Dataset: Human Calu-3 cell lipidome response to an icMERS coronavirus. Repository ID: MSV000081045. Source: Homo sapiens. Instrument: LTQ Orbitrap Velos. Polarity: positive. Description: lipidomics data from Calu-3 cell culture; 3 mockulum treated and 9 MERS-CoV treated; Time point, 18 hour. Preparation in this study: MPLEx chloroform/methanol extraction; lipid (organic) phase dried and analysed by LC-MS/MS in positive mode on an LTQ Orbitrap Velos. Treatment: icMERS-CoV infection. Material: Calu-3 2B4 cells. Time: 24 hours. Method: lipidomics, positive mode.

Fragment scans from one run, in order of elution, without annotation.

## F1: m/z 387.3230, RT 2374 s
369.3403 : 80 / 331.1560 : 34 / 243.1695 : 22 / 219.0791 : 98 / 201.9994 : 36 / 201.0824 : 1000 / 173.0790 : 88

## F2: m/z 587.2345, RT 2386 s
457.3818 : 338 / 447.4110 : 359 / 424.7177 : 333 / 353.9718 : 303 / 341.9984 : 930 / 303.7194 : 330 / 288.9501 : 310 / 211.2046 : 1000 / 144.1558 : 325 / 140.1446 : 406
128.9533 : 668 / 122.0369 : 343 / 109.1009 : 400 / 107.0267 : 339

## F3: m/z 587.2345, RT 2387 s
570.3295 : 1000 / 569.6407 : 546 / 568.7516 : 147 / 552.3586 : 20 / 551.2902 : 26 / 542.9868 : 24 / 529.6375 : 24 / 528.6948 : 23 / 527.3086 : 98 / 515.4553 : 21
503.2041 : 23 / 499.4203 : 20 / 475.5165 : 50 / 474.5013 : 169 / 467.4490 : 22 / 454.0900 : 26 / 448.5295 : 39 / 447.4513 : 70 / 341.9666 : 108 / 341.1506 : 50
339.9976 : 95 / 213.2052 : 68 / 212.2218 : 39 / 211.1203 : 241

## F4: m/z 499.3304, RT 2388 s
499.3314 : 144 / 443.2689 : 1000 / 387.2069 : 145

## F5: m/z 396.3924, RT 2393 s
388.2433 : 56 / 380.3365 : 105 / 379.2747 : 311 / 378.4100 : 1000 / 368.4321 : 155 / 361.3964 : 113 / 360.4260 : 67 / 354.2062 : 90 / 350.3645 : 64 / 341.7394 : 63
338.2744 : 125 / 337.3354 : 258 / 336.4159 : 172 / 334.2839 : 68 / 325.3073 : 64 / 314.9080 : 52 / 311.7426 : 130 / 298.3538 : 201 / 282.2783 : 97 / 271.1785 : 47
262.2415 : 85 / 253.1035 : 104 / 239.2074 : 49 / 231.2815 : 54 / 223.0597 : 66 / 221.1392 : 89 / 153.0221 : 45 / 137.0382 : 63

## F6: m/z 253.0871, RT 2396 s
236.1820 : 211 / 235.1216 : 1000 / 225.0252 : 71 / 218.1625 : 36 / 217.1258 : 169 / 210.9848 : 765 / 210.2497 : 43 / 197.2423 : 38 / 196.0824 : 224 / 194.9480 : 672
193.9652 : 52 / 192.9661 : 526 / 192.0167 : 38 / 179.1428 : 53 / 178.1025 : 69 / 174.9958 : 70 / 169.0041 : 89 / 165.0481 : 34 / 155.1224 : 65 / 152.9951 : 31
139.1020 : 75 / 138.1190 : 79 / 137.1594 : 46 / 135.0487 : 37 / 128.9421 : 47 / 123.1361 : 83 / 111.0865 : 32 / 109.0949 : 28

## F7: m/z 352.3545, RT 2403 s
335.3921 : 1000 / 334.3809 : 439 / 333.3500 : 104 / 317.3687 : 275 / 315.7545 : 37 / 308.2497 : 52 / 294.3211 : 143 / 293.1470 : 114 / 292.3154 : 108 / 284.3389 : 91
279.3280 : 42 / 278.2598 : 46 / 270.1478 : 47 / 268.3167 : 52 / 267.0768 : 50 / 240.2714 : 43 / 239.2800 : 45 / 226.2070 : 70 / 224.2484 : 39 / 212.2469 : 85
208.2162 : 43 / 204.0720 : 40 / 194.2340 : 37 / 191.2001 : 48 / 137.1287 : 76 / 124.0814 : 46 / 123.1237 : 71 / 111.0197 : 46

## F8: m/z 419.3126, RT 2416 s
401.3441 : 75 / 293.1008 : 384 / 288.9922 : 41 / 275.0590 : 1000 / 273.9449 : 35 / 261.1647 : 29 / 148.9212 : 273 / 127.0126 : 634 / 85.0216 : 188 / 71.0170 : 72

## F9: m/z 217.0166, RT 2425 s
199.1343 : 550 / 189.1241 : 47 / 175.9240 : 62 / 174.9556 : 178 / 172.9941 : 484 / 161.0023 : 47 / 159.0504 : 20 / 157.9797 : 102 / 157.0095 : 1000 / 156.1015 : 38
154.9714 : 376 / 132.8986 : 25 / 119.0588 : 45 / 115.0432 : 38 / 111.0993 : 59

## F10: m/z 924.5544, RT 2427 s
915.7830 : 41 / 907.8480 : 57 / 906.7364 : 296 / 903.2222 : 41 / 866.5203 : 126 / 849.4449 : 35 / 842.2758 : 76 / 840.5844 : 342 / 839.5286 : 1000 / 837.5745 : 47
808.6259 : 36 / 807.6257 : 51 / 806.6224 : 44 / 791.3759 : 64 / 790.4369 : 38 / 789.5925 : 35 / 784.6403 : 62 / 763.4830 : 47 / 739.8207 : 36 / 696.1132 : 40
665.5818 : 94 / 664.6223 : 51 / 654.3354 : 36 / 618.4695 : 46 / 612.3705 : 46 / 610.5359 : 43 / 591.2210 : 52 / 590.4829 : 119

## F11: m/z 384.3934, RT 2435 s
366.3702 : 213 / 366.3193 : 61 / 349.9341 : 56 / 338.3479 : 71 / 323.3291 : 1000 / 311.6763 : 56 / 280.2994 : 85 / 276.3072 : 72 / 271.9182 : 48 / 195.1846 : 51
178.0508 : 46 / 147.0011 : 56 / 128.9527 : 95 / 104.1135 : 55 / 103.0747 : 647

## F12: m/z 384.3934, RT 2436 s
376.2328 : 53 / 368.4366 : 56 / 367.4303 : 363 / 366.3946 : 1000 / 356.4286 : 149 / 349.3572 : 64 / 339.2972 : 50 / 337.2538 : 111 / 329.2118 : 48 / 327.2275 : 45
326.3388 : 157 / 325.2491 : 61 / 324.2389 : 108 / 312.7514 : 42 / 310.3847 : 136 / 301.3169 : 88 / 300.1062 : 86 / 283.3450 : 109 / 273.1290 : 47 / 272.3175 : 43
271.2811 : 116 / 270.3295 : 53 / 197.0948 : 67 / 195.1018 : 45 / 179.0548 : 45 / 175.1387 : 63 / 154.1491 : 44 / 102.9722 : 341

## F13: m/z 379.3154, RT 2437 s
370.7906 : 61 / 362.3463 : 88 / 361.3402 : 1000 / 349.2322 : 34 / 343.3491 : 147 / 337.2033 : 33 / 333.3498 : 32 / 323.3559 : 30 / 321.1071 : 43 / 319.1784 : 80
309.2936 : 69 / 291.2435 : 78 / 283.2367 : 33 / 281.2840 : 60 / 277.2456 : 57 / 267.2796 : 71 / 245.1950 : 30 / 221.1854 : 26 / 211.1448 : 36 / 209.0484 : 39
207.1546 : 26 / 197.0963 : 34 / 169.1195 : 38 / 151.1690 : 57 / 137.0475 : 59 / 123.0122 : 44 / 109.0903 : 51 / 95.0059 : 25

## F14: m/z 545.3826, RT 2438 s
528.2975 : 304 / 527.3126 : 1000 / 509.1027 : 93 / 503.3534 : 34 / 502.4154 : 56 / 501.3603 : 50 / 496.5859 : 58 / 489.3779 : 98 / 487.1531 : 194 / 486.3061 : 58
485.3127 : 112 / 474.6830 : 34 / 469.3634 : 44 / 461.1334 : 87 / 459.9414 : 99 / 433.3887 : 54 / 431.3356 : 34 / 428.0183 : 63 / 418.2670 : 32 / 415.3802 : 39
387.3150 : 32 / 357.2215 : 46 / 342.1469 : 30 / 341.2802 : 31 / 339.2770 : 42 / 218.9784 : 31 / 140.1090 : 35 / 132.9653 : 39

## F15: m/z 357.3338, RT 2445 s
349.3402 : 43 / 340.3369 : 103 / 339.3219 : 1000 / 326.2577 : 68 / 321.3530 : 35 / 315.2108 : 37 / 313.3555 : 102 / 312.3637 : 31 / 302.2920 : 48 / 301.1689 : 58
300.1885 : 31 / 299.2264 : 98 / 297.1453 : 86 / 289.2316 : 40 / 287.1364 : 45 / 283.3330 : 77 / 263.2986 : 69 / 245.1179 : 59 / 231.2410 : 44 / 227.1813 : 106
220.1736 : 43 / 217.2123 : 45 / 213.2184 : 48 / 211.2324 : 33 / 189.1169 : 41 / 175.1313 : 43 / 137.0767 : 53 / 113.1369 : 35

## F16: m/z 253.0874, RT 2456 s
236.1900 : 250 / 235.1821 : 1000 / 225.1924 : 22 / 218.1372 : 42 / 217.1126 : 84 / 210.9551 : 555 / 209.1661 : 26 / 197.1338 : 27 / 196.1335 : 185 / 194.9794 : 576
192.9433 : 398 / 179.1258 : 23 / 177.0120 : 56 / 175.0047 : 24 / 168.9550 : 74 / 165.0934 : 65 / 156.1686 : 22 / 151.0976 : 44 / 149.0249 : 21 / 138.1427 : 61
136.9720 : 52 / 127.1196 : 29 / 125.0344 : 40 / 111.0467 : 26 / 98.9937 : 35 / 97.0379 : 23 / 83.0973 : 31 / 59.0338 : 258

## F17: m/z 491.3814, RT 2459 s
474.3675 : 294 / 473.4165 : 1000 / 455.2931 : 56 / 450.0553 : 58 / 449.3919 : 69 / 447.2714 : 71 / 445.4977 : 92 / 435.3858 : 78 / 433.3805 : 330 / 432.1964 : 65
431.2917 : 228 / 421.4442 : 66 / 419.4678 : 182 / 417.4500 : 59 / 407.0718 : 47 / 406.1493 : 42 / 403.3839 : 48 / 357.2873 : 65 / 329.3024 : 55 / 297.0076 : 53
270.2861 : 56 / 239.1344 : 48 / 225.0531 : 62 / 223.0916 : 41 / 221.2367 : 49 / 193.1336 : 70 / 135.1277 : 43 / 123.0391 : 66

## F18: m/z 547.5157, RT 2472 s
531.4763 : 35 / 530.5176 : 1000 / 529.6409 : 95 / 512.6116 : 21 / 376.4206 : 36 / 227.1599 : 102 / 210.1519 : 383

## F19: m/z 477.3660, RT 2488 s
468.8192 : 59 / 461.5042 : 43 / 460.3159 : 502 / 459.4561 : 1000 / 458.4228 : 49 / 450.5494 : 58 / 449.4506 : 29 / 442.3788 : 54 / 433.4386 : 84 / 432.4624 : 42
431.3711 : 69 / 421.2992 : 90 / 420.1681 : 38 / 419.2890 : 124 / 417.3017 : 230 / 413.3589 : 32 / 403.3917 : 35 / 392.9678 : 43 / 391.9708 : 48 / 389.3680 : 33
347.1817 : 35 / 338.2607 : 31 / 337.1073 : 45 / 323.3889 : 36 / 221.1539 : 48 / 211.1589 : 39 / 203.2275 : 32 / 125.0415 : 34

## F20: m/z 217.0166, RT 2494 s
200.1136 : 53 / 199.0407 : 856 / 198.2265 : 30 / 175.9481 : 112 / 175.0657 : 176 / 173.0631 : 500 / 171.1199 : 21 / 157.9787 : 170 / 156.9782 : 1000 / 155.0539 : 434
144.0025 : 24 / 129.9058 : 23 / 129.0483 : 28 / 114.9998 : 102 / 110.9965 : 37 / 99.0160 : 37

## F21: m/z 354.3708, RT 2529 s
337.2521 : 404 / 336.1557 : 256 / 322.3428 : 43 / 318.3184 : 30 / 310.3034 : 61 / 300.2467 : 32 / 298.2903 : 34 / 295.3092 : 78 / 284.3460 : 137 / 267.0316 : 42
242.2188 : 35 / 178.1390 : 29 / 175.0092 : 641 / 164.0417 : 30 / 151.0681 : 29 / 102.9929 : 1000

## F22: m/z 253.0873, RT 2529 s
239.9175 : 89 / 236.1986 : 284 / 235.1677 : 137 / 229.9221 : 132 / 218.1782 : 69 / 211.0302 : 159 / 196.1685 : 700 / 195.0343 : 162 / 193.2074 : 75 / 193.1221 : 68
193.0022 : 124 / 178.1584 : 181 / 168.9836 : 1000 / 150.9554 : 78 / 139.1107 : 99 / 138.1276 : 185 / 132.9623 : 132 / 121.1016 : 64 / 116.9670 : 303 / 108.9259 : 228

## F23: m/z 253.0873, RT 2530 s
236.2037 : 110 / 235.1447 : 1000 / 225.0827 : 35 / 218.2572 : 44 / 217.2026 : 128 / 211.0576 : 749 / 207.1023 : 37 / 205.1508 : 28 / 196.2221 : 91 / 194.9582 : 664
193.0508 : 388 / 179.0941 : 40 / 178.1582 : 43 / 177.0473 : 50 / 175.1306 : 31 / 168.9004 : 75 / 161.0930 : 28 / 153.0484 : 35 / 150.9690 : 65 / 138.0587 : 121
137.0844 : 39 / 129.0959 : 29 / 123.0364 : 42 / 113.0014 : 32 / 109.1096 : 47 / 95.0749 : 38 / 83.0977 : 28 / 58.9965 : 247

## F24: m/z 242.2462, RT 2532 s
239.0816 : 25 / 226.0947 : 27 / 225.1536 : 1000 / 224.1273 : 743 / 208.8058 : 146 / 207.1965 : 39 / 206.1740 : 29 / 201.9858 : 38 / 200.1212 : 54 / 198.1969 : 43
196.1896 : 155 / 185.2162 : 25 / 184.1481 : 67 / 183.0548 : 143 / 182.1712 : 297 / 181.1467 : 59 / 174.0327 : 28 / 173.1115 : 69 / 166.1992 : 41 / 165.1267 : 45
154.1251 : 40 / 125.0492 : 50 / 124.1177 : 31 / 115.0501 : 64 / 110.9724 : 42 / 110.1165 : 68 / 109.0691 : 87 / 88.0891 : 44

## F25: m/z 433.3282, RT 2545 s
415.3706 : 50 / 320.9752 : 27 / 307.1508 : 288 / 293.1407 : 267 / 289.0730 : 1000 / 287.1672 : 25 / 275.0531 : 765 / 166.9742 : 24 / 148.9751 : 96 / 141.0491 : 799
127.0227 : 734 / 99.0450 : 206 / 85.0618 : 483

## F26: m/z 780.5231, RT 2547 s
778.1453 : 28 / 752.5200 : 41 / 597.4818 : 57 / 542.4164 : 34 / 302.1311 : 27 / 190.1339 : 27 / 184.0727 : 1000 / 122.0707 : 88 / 118.8774 : 26 / 114.0324 : 28
94.9452 : 25

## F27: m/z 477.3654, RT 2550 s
469.4119 : 31 / 468.0140 : 26 / 460.3809 : 515 / 459.4595 : 1000 / 458.7206 : 80 / 445.2975 : 45 / 441.4754 : 32 / 432.2277 : 33 / 431.4697 : 25 / 421.3755 : 115
420.4084 : 41 / 418.4742 : 92 / 417.4127 : 96 / 405.4724 : 152 / 404.0406 : 53 / 395.8361 : 25 / 392.8763 : 33 / 392.1291 : 49 / 377.3496 : 32 / 349.2447 : 35
319.2414 : 30 / 294.3390 : 33 / 270.9376 : 40 / 268.3356 : 35 / 245.2598 : 34 / 221.1971 : 26 / 193.1923 : 30 / 151.1295 : 45

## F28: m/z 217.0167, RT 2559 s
200.0775 : 48 / 199.0780 : 586 / 189.0856 : 51 / 176.0523 : 142 / 175.0403 : 201 / 173.0026 : 511 / 161.0906 : 61 / 157.9528 : 146 / 157.0318 : 1000 / 156.0806 : 29
154.9842 : 661 / 145.0528 : 49 / 137.1282 : 28 / 135.0221 : 23 / 128.9346 : 48 / 115.1162 : 110 / 111.0681 : 73 / 106.0215 : 23

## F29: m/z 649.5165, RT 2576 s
632.6688 : 41 / 631.7046 : 97 / 593.3933 : 21 / 589.5928 : 34 / 565.4177 : 28 / 526.5115 : 23 / 455.3869 : 346 / 417.4773 : 25 / 363.3301 : 1000 / 345.3749 : 30
269.3074 : 51 / 217.0646 : 51 / 203.1900 : 60 / 201.1501 : 37

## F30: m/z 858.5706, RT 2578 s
841.6924 : 270 / 840.7480 : 350 / 822.8224 : 144 / 816.3284 : 69 / 814.4302 : 64 / 799.6500 : 610 / 798.5839 : 237 / 785.3079 : 146 / 774.5413 : 65 / 773.4131 : 117
771.6293 : 138 / 760.6321 : 67 / 732.8904 : 105 / 723.4260 : 133 / 721.6033 : 70 / 675.9543 : 67 / 673.6338 : 1000 / 672.6548 : 65 / 671.4730 : 64 / 659.9428 : 76
646.4243 : 82 / 598.6019 : 96 / 522.5224 : 90 / 521.3792 : 200 / 503.2195 : 409 / 502.3997 : 85 / 367.3262 : 91 / 184.0687 : 91

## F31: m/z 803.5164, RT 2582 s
580.7942 : 21 / 575.4777 : 33 / 572.9777 : 26 / 465.2366 : 33 / 461.2008 : 24 / 391.0641 : 21 / 385.2718 : 144 / 371.3290 : 20 / 362.1414 : 25 / 339.2881 : 1000
311.2352 : 162 / 304.2154 : 21 / 293.2249 : 105 / 269.2261 : 34 / 267.2114 : 23 / 265.2556 : 24 / 216.0636 : 21 / 199.8760 : 27 / 185.0759 : 53 / 184.9729 : 24
184.0726 : 382 / 159.1151 : 25 / 155.0095 : 59 / 124.0177 : 26 / 109.1009 : 21 / 104.1200 : 22 / 95.0849 : 49

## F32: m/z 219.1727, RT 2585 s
202.1814 : 279 / 201.0509 : 686 / 191.0799 : 554 / 189.2092 : 21 / 178.1729 : 418 / 177.1593 : 498 / 175.0809 : 278 / 164.9748 : 217 / 163.1276 : 1000 / 162.0839 : 145
161.0162 : 101 / 158.9831 : 246 / 158.0216 : 78 / 149.0418 : 868 / 145.9999 : 88 / 145.0692 : 194 / 141.0536 : 88 / 137.0506 : 266 / 135.1176 : 790 / 134.0365 : 55
133.0693 : 59 / 122.1257 : 72 / 121.0086 : 430 / 119.0102 : 67 / 107.1307 : 51 / 84.0727 : 37 / 82.9842 : 55 / 71.0799 : 44

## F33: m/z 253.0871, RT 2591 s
236.1470 : 222 / 235.1779 : 1000 / 225.2644 : 63 / 221.2490 : 31 / 217.1523 : 199 / 211.8888 : 30 / 211.0023 : 704 / 209.1197 : 27 / 197.1150 : 96 / 196.1313 : 260
195.0255 : 921 / 192.9753 : 493 / 179.0505 : 120 / 178.1410 : 45 / 177.0115 : 37 / 175.1000 : 28 / 169.0065 : 99 / 163.1408 : 39 / 153.1354 : 24 / 149.0023 : 23
138.0835 : 27 / 137.1303 : 74 / 136.1766 : 26 / 125.1225 : 38 / 123.0677 : 26 / 109.0784 : 39 / 95.1316 : 24 / 59.0332 : 370

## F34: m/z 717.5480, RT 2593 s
700.4770 : 41 / 699.5343 : 209 / 659.4750 : 23 / 183.9458 : 1000

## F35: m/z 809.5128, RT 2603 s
782.2323 : 49 / 685.9521 : 61 / 624.5049 : 80 / 533.8879 : 58 / 387.1604 : 53 / 339.2858 : 66 / 324.1296 : 45 / 319.1940 : 90 / 315.8624 : 50 / 253.7570 : 52
185.0755 : 118 / 184.0726 : 1000 / 173.1990 : 49 / 152.0136 : 51 / 142.9724 : 44 / 138.1238 : 49 / 107.9730 : 51 / 95.1290 : 42 / 91.0551 : 50

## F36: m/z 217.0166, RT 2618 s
200.0168 : 72 / 199.0737 : 549 / 193.9426 : 22 / 189.1592 : 22 / 176.0133 : 57 / 175.1454 : 76 / 173.9496 : 26 / 173.0169 : 435 / 161.1385 : 39 / 157.9640 : 63
157.0492 : 1000 / 155.0737 : 317 / 140.0175 : 29 / 133.0591 : 30 / 130.0521 : 43 / 129.0304 : 54 / 114.0824 : 50 / 111.0678 : 70 / 57.0498 : 28

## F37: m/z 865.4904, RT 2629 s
865.4914 : 1000 / 599.2515 : 31 / 579.3784 : 43 / 543.1932 : 22 / 527.2129 : 47 / 509.2010 : 958 / 481.2264 : 32 / 463.2173 : 913

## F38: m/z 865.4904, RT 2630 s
847.5343 : 106 / 579.4696 : 92 / 510.2864 : 69 / 509.2520 : 1000 / 464.2133 : 50 / 463.2486 : 866

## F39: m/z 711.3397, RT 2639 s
694.4116 : 1000 / 693.7000 : 164 / 692.5255 : 39 / 575.5892 : 323 / 501.5947 : 23 / 475.4272 : 114 / 457.3091 : 42 / 447.3943 : 57 / 429.3766 : 23 / 419.3673 : 45
401.2625 : 62 / 391.3270 : 43 / 373.1938 : 64 / 337.3403 : 44 / 321.3200 : 25 / 319.3445 : 24 / 303.2856 : 87 / 293.2853 : 31 / 285.2693 : 39 / 275.2015 : 81
265.2100 : 118 / 247.1984 : 30 / 237.1885 : 80 / 219.1405 : 39 / 210.9456 : 63 / 154.9533 : 102

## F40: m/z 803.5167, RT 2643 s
786.6580 : 91 / 785.5729 : 1000 / 744.6121 : 23 / 743.5936 : 27 / 729.4973 : 44 / 649.5480 : 86 / 475.3724 : 163 / 465.4420 : 54 / 461.3364 : 20 / 386.3798 : 27
385.2857 : 681 / 367.2805 : 66 / 340.3369 : 65 / 339.2865 : 878 / 311.2269 : 235 / 293.1979 : 234 / 283.2205 : 21 / 269.1753 : 52 / 227.1779 : 23 / 199.1295 : 21

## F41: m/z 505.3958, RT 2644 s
497.2419 : 67 / 496.4047 : 53 / 488.4866 : 263 / 487.4642 : 1000 / 486.8395 : 216 / 469.4680 : 81 / 463.5251 : 81 / 449.3996 : 60 / 445.4106 : 192 / 425.3105 : 52
407.3555 : 187 / 387.3692 : 73 / 379.3756 : 54 / 361.4140 : 49

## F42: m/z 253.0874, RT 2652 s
236.1501 : 223 / 235.1726 : 1000 / 225.1196 : 117 / 217.1726 : 202 / 210.9788 : 748 / 209.1759 : 40 / 207.2534 : 68 / 197.0594 : 79 / 196.0634 : 258 / 194.9891 : 863
193.0020 : 438 / 179.1410 : 38 / 177.0518 : 57 / 175.0726 : 46 / 169.0443 : 37 / 165.1159 : 40 / 153.1353 : 33 / 151.1015 : 122 / 149.1897 : 45 / 141.0476 : 49
138.9619 : 48 / 138.1423 : 78 / 137.1346 : 29 / 123.0460 : 63 / 121.0805 : 46 / 111.0498 : 68 / 83.1194 : 49 / 58.9833 : 410

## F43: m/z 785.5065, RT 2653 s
767.6252 : 234 / 671.4760 : 102 / 649.5554 : 260 / 600.6306 : 51 / 529.2975 : 206 / 517.3685 : 92 / 503.3148 : 159 / 475.3243 : 1000 / 457.2838 : 62 / 401.3074 : 52
367.2605 : 150 / 349.2266 : 153 / 339.2829 : 292 / 321.3031 : 56 / 311.3303 : 89 / 303.2952 : 104 / 293.1898 : 231 / 265.1999 : 131 / 251.1321 : 58 / 239.0812 : 52
236.9978 : 57 / 225.1407 : 55 / 223.1712 : 75 / 210.9683 : 130 / 209.0990 : 63 / 199.0512 : 62 / 183.9865 : 54 / 169.0104 : 50

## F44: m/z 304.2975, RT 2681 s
287.2902 : 1000 / 286.2930 : 811 / 284.9387 : 143 / 272.9786 : 177 / 260.2724 : 39 / 259.2135 : 48 / 251.1452 : 92 / 247.2728 : 76 / 244.1947 : 77 / 241.1827 : 188
237.1932 : 66 / 234.2679 : 59 / 232.0164 : 45 / 227.2574 : 79 / 219.2682 : 54 / 216.9487 : 40 / 215.2595 : 91 / 202.1076 : 65 / 193.1263 : 174 / 177.1012 : 39
167.0295 : 106 / 164.0924 : 151 / 150.1595 : 61 / 133.0094 : 113 / 110.1360 : 54 / 109.0319 : 76 / 84.9596 : 43 / 71.0110 : 79

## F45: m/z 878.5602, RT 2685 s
869.9608 : 39 / 861.6342 : 96 / 860.6376 : 239 / 853.4470 : 29 / 847.3911 : 39 / 842.7040 : 39 / 824.7039 : 27 / 820.6874 : 66 / 819.7464 : 94 / 818.6752 : 81
791.5912 : 31 / 782.6899 : 35 / 777.4537 : 25 / 760.8405 : 30 / 737.0829 : 45 / 735.8697 : 38 / 707.4222 : 25 / 637.4678 : 49 / 623.2992 : 80 / 621.6110 : 38
599.6251 : 91 / 565.8572 : 28 / 536.6945 : 40 / 522.3216 : 25 / 469.3142 : 29 / 333.8838 : 24 / 286.9412 : 1000 / 269.1829 : 36

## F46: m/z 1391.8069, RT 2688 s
1375.1436 : 201 / 1373.9241 : 1000 / 1328.8958 : 201 / 1306.8063 : 101 / 1297.6234 : 120 / 1290.8914 : 81 / 1235.6937 : 124 / 1215.9341 : 295 / 1212.7256 : 159 / 1211.7833 : 86
1119.8883 : 133 / 1005.5669 : 279 / 999.5449 : 246 / 944.3729 : 148 / 881.9706 : 305 / 841.5942 : 117 / 792.6093 : 189 / 775.4106 : 283 / 774.1755 : 94 / 745.3412 : 186
717.9149 : 151 / 655.2946 : 75 / 537.5903 : 134 / 536.7584 : 152 / 512.2944 : 251 / 437.3392 : 106 / 425.4150 : 125 / 419.2736 : 207

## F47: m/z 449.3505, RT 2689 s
432.3753 : 58 / 431.3044 : 730 / 413.4398 : 37 / 393.3440 : 41 / 391.4502 : 65 / 389.3943 : 90 / 383.4230 : 49 / 337.2879 : 40 / 309.2067 : 1000 / 308.1551 : 859
307.1868 : 318 / 291.1856 : 441 / 290.1379 : 351 / 289.1449 : 184 / 193.1324 : 50 / 166.9648 : 63 / 150.0167 : 45 / 148.9619 : 74 / 143.1191 : 124 / 142.0462 : 514
141.0312 : 628 / 123.1144 : 50 / 101.0756 : 45 / 100.0140 : 124 / 99.1225 : 281 / 84.9886 : 339 / 84.0520 : 47 / 83.0618 : 47

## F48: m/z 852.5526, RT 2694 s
835.7838 : 54 / 834.7161 : 449 / 821.6928 : 59 / 810.4784 : 54 / 809.4366 : 35 / 794.9265 : 60 / 793.7672 : 152 / 792.6424 : 59 / 771.8164 : 42 / 767.6221 : 47
766.4852 : 44 / 765.5750 : 276 / 698.7611 : 32 / 690.0649 : 29 / 674.6051 : 28 / 667.6921 : 28 / 653.7543 : 137 / 642.8798 : 27 / 634.6046 : 74 / 568.5443 : 40
567.9224 : 31 / 551.7332 : 40 / 468.8658 : 28 / 407.3441 : 31 / 406.4587 : 302 / 328.1913 : 27 / 286.9924 : 115 / 183.9569 : 1000

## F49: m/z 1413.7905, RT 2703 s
1413.7886 : 1000 / 1267.7324 : 266 / 1266.7324 : 628 / 1265.7343 : 70 / 1251.7422 : 32 / 1250.7389 : 73 / 1104.6824 : 22 / 1047.6588 : 39 / 902.6038 : 50 / 901.6006 : 188
900.5988 : 86 / 885.6071 : 58 / 884.6031 : 22 / 740.5510 : 22 / 739.5501 : 84 / 738.5470 : 60 / 698.2379 : 28 / 697.2333 : 144 / 696.2296 : 179 / 553.1918 : 36
552.1870 : 85 / 551.1760 : 63 / 550.1719 : 113 / 535.1813 : 19 / 534.1777 : 33 / 406.1303 : 37 / 389.1234 : 19 / 388.1200 : 60

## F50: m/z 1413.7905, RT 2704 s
1268.8105 : 195 / 1267.8156 : 679 / 1266.7574 : 1000 / 901.7029 : 202 / 697.3054 : 195 / 696.3486 : 281

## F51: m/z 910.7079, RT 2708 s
893.8001 : 118 / 892.6539 : 142 / 856.1810 : 75 / 854.7021 : 78 / 852.6791 : 122 / 850.7297 : 80 / 791.5635 : 72 / 785.0093 : 56 / 783.3277 : 109 / 769.8607 : 72
768.5267 : 66 / 749.5287 : 61 / 740.7222 : 52 / 732.2173 : 60 / 726.4432 : 74 / 694.7006 : 60 / 677.5553 : 91 / 668.6592 : 56 / 650.6115 : 1000 / 649.4225 : 186
624.7383 : 55 / 515.4196 : 51 / 466.4568 : 62 / 464.3834 : 62 / 430.9289 : 52 / 370.3560 : 54 / 294.2940 : 50 / 282.9263 : 70
